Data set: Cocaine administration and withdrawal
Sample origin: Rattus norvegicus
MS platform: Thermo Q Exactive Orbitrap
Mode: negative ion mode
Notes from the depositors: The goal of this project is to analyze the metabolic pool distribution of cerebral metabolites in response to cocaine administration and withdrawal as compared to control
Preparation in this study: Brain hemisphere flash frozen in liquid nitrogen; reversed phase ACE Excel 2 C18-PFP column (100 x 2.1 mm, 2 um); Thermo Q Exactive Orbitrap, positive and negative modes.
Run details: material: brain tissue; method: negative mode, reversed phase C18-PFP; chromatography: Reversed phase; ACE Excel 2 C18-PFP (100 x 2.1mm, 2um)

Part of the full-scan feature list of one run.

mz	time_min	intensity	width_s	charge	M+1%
147.0	0.60	2.1e6	3	1	6
96.9	0.60	1.0e6	2	1	0
292.9	0.60	5.8e5	2	-	-
171.0	0.60	5.5e5	2	1	4
268.9	0.60	4.8e5	2	1	5
129.0	0.60	4.3e5	2	1	7
366.8	0.60	3.3e5	2	1	5
390.6	0.60	2.5e5	2	-	-
259.0	0.60	1.7e5	3	1	12
356.9	0.60	1.4e5	2	-	-
103.1	0.60	1.2e5	3	-	-
343.0	0.60	9.3e4	2	1	5
86.9	0.60	8.5e4	3	-	-
177.0	0.60	8.5e4	2	-	-
454.7	0.60	8.0e4	2	-	-
464.6	0.60	7.8e4	2	1	5
101.0	0.60	6.8e4	2	-	-
440.7	0.60	5.5e4	3	-	-
85.1	0.60	4.9e4	3	-	-
117.0	0.60	4.2e4	3	-	-
300.0	0.60	1.9e5	2	1	12
397.9	0.60	1.5e5	2	-	-
488.6	0.60	9.1e4	2	-	-
174.1	0.60	7.0e4	2	1	21
495.7	0.60	6.8e4	2	1	19
244.9	0.60	6.6e4	3	-	-
161.1	0.60	4.6e4	2	1	15
531.6	0.61	5.9e4	2	-	-
386.9	0.61	4.9e4	3	1	26
188.1	0.61	4.5e4	2	1	22
528.7	0.61	4.2e4	2	-	-
629.5	0.61	4.0e4	2	-	-
243.9	0.62	2.0e5	2	-	-
430.8	0.62	1.4e5	2	-	-
238.0	0.62	5.9e4	2	1	11
504.9	0.62	4.1e4	2	-	-
333.1	0.62	1.9e6	2	1	12
146.0	0.62	1.7e6	2	-	-
258.0	0.62	2.1e5	2	-	-
102.1	0.62	1.7e5	2	-	-
